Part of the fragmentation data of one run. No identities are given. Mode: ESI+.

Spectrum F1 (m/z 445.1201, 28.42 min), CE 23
Strong (20-100%): 359.0287, 160.0405, 140.1259, 130.8311, 128.0124, 90.9770.

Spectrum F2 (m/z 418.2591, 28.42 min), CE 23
Strong (20-100%): 290.3533, 203.1085, 196.9026, 88.9779.

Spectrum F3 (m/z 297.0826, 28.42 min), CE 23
Strong (20-100%): 248.4740, 241.5826, 116.7373, 101.1925, 68.5762, 53.6584.

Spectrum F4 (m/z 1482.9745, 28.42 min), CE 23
Strong (20-100%): 928.7333, 663.5244, 512.0061, 304.7891, 245.7219.

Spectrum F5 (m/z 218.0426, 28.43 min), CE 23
Strong (20-100%): 218.0433, 163.1871, 134.1106, 128.0873.

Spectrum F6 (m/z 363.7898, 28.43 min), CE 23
Strong (20-100%): 233.0551, 229.4845, 215.4811, 186.6634, 181.6920, 172.9669, 100.6854, 89.2495, 87.3878, 77.7431.

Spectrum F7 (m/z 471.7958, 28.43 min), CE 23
Strong (20-100%): 347.3820, 233.1619, 99.9732, 82.0327, 52.9571.

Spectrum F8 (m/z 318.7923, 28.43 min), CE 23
Strong (20-100%): 233.8066, 231.0937, 225.1616, 88.9783.

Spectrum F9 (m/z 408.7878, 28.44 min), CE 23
Strong (20-100%): 273.1120, 193.9822, 56.0628.

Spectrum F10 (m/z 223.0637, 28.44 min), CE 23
Strong (20-100%): 223.0637. Weak (0-20%): 206.9439, 169.4924, 86.6505, 82.2661, 68.4686, 67.2323, 59.8550.

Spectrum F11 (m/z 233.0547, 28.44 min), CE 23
Strong (20-100%): 233.0547, 88.9782. Weak (0-20%): 157.3997, 145.4451, 141.3356, 51.4115.

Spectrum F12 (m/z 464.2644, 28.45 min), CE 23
Strong (20-100%): 170.8021, 120.5911, 106.6991, 98.4506, 73.8024, 63.8780, 58.5778, 50.4782.

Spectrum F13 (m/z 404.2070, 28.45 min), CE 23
Strong (20-100%): 242.0469, 203.0394, 180.2669, 113.0586, 107.4064, 92.1928, 91.8306, 77.5551, 72.7551, 61.5296.

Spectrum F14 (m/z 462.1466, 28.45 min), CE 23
Strong (20-100%): 376.2233, 170.4168, 110.7042, 101.3232, 95.1595, 80.8060, 60.9593.

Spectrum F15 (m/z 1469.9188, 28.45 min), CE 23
Strong (20-100%): 861.4120, 825.8687, 815.8718, 689.9513, 547.1105, 401.4303, 279.7796, 195.9061, 175.8999.

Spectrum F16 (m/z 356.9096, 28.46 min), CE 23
Strong (20-100%): 287.0077, 126.8474, 111.0266, 89.8638.

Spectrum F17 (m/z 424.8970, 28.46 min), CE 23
Strong (20-100%): 219.3556, 127.0177, 92.9443.

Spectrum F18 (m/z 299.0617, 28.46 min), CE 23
Strong (20-100%): 299.0604, 207.7975, 167.1355, 127.1701, 117.0515, 90.9185.

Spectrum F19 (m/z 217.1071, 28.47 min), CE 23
Strong (20-100%): 217.1068, 209.9003, 173.0811, 155.0704. Weak (0-20%): 166.9357.

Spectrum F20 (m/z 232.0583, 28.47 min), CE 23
Strong (20-100%): 232.0582, 188.8678. Weak (0-20%): 104.0907, 97.0463.

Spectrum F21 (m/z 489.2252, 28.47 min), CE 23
Strong (20-100%): 489.2243. Weak (0-20%): 400.9870, 377.1295, 363.7400, 221.1397, 209.2177, 82.9343, 82.9217, 81.0147, 77.8808.

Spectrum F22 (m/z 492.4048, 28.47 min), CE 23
Strong (20-100%): 392.3140, 225.1494, 124.9189, 76.9951, 62.0286, 53.0302.

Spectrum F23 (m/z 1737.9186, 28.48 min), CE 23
Strong (20-100%): 1132.9685, 696.4316, 556.9152, 464.6459, 242.9585, 171.9213.

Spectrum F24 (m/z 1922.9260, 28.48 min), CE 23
Strong (20-100%): 560.0201, 497.8503, 417.9950, 364.3503, 353.3347, 211.5703, 202.8731, 187.5003, 186.9591, 152.6365.

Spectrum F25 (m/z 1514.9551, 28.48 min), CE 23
Strong (20-100%): 1137.4237, 636.6245, 581.2162, 393.3402, 216.8516, 160.6967.

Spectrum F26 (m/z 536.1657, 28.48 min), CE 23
Strong (20-100%): 503.1084, 415.0369, 303.8525, 299.0621, 281.0516, 165.2161, 97.1060, 79.0234.

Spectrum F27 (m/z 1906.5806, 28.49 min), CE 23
Strong (20-100%): 1677.0587, 1384.1934, 617.2132, 397.3662, 336.7874, 246.0896, 205.0034, 203.8160, 160.5064, 153.0711.

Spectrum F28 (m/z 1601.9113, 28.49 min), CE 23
Strong (20-100%): 1583.3713, 1225.1775, 899.1489, 819.8880, 642.0516, 379.5552, 241.9106, 236.7261, 232.1834, 184.0121, 165.8484, 156.2630.

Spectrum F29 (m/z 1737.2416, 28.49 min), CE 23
Strong (20-100%): 786.3489, 565.3632, 438.5038, 407.7803, 202.0886, 164.7245.

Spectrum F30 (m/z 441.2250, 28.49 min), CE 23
Strong (20-100%): 441.2248, 203.0850. Weak (0-20%): 300.2349, 245.8762, 216.1151.

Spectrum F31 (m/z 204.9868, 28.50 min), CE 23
Strong (20-100%): 204.9871. Weak (0-20%): 196.2065, 153.0863, 152.8940, 146.0526, 88.9782, 81.9381, 74.9976, 66.9545.

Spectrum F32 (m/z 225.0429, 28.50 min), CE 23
Strong (20-100%): 225.0428, 87.1203.

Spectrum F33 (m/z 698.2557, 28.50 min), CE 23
Strong (20-100%): 478.4796, 369.1224, 315.7603, 295.1035, 282.2928, 234.1115, 221.0854, 185.0835, 181.8096, 161.0948, 140.1369, 126.0579, 89.1049, 88.9781.

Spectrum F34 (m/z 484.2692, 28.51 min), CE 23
Strong (20-100%): 195.3745, 172.9630, 162.8843, 153.3134, 147.2063, 134.2303, 125.8262, 91.6621, 81.5406, 81.3278, 66.8469, 56.4717.

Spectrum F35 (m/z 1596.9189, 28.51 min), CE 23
Strong (20-100%): 1124.3571, 660.3336, 595.8856, 595.1151, 393.6742, 391.0464, 319.8051, 278.9776, 169.4250, 166.3244, 162.2274.

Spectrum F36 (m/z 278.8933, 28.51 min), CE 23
Strong (20-100%): 155.0726, 84.9252, 57.9588.

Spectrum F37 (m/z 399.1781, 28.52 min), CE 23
Strong (20-100%): 399.1777. Weak (0-20%): 314.7285, 210.7580, 148.0587, 118.9973, 102.1251, 58.0861, 50.9746.

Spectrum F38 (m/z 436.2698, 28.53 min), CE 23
Strong (20-100%): 151.8978, 151.3587, 127.6986, 124.6219, 123.1620, 87.3369, 50.6304.

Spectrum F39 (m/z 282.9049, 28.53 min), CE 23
Strong (20-100%): 246.8539, 124.1502.

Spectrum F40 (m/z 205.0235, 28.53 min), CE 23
Strong (20-100%): 205.0235. Weak (0-20%): 182.9689, 88.9783, 48.0647.

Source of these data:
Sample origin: Homo sapiens
Instrument: Thermo Orbitrap Exploris 240
Preparation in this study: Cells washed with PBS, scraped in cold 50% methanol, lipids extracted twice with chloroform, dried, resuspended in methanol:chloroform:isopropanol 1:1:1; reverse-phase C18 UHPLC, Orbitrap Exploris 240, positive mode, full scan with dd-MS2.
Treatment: HCMV infection (TB40/E-GFP)
Time: 48 hours post infection
Strain: HFF-hTERT fibroblasts
Material: cultured fibroblast cells
Project: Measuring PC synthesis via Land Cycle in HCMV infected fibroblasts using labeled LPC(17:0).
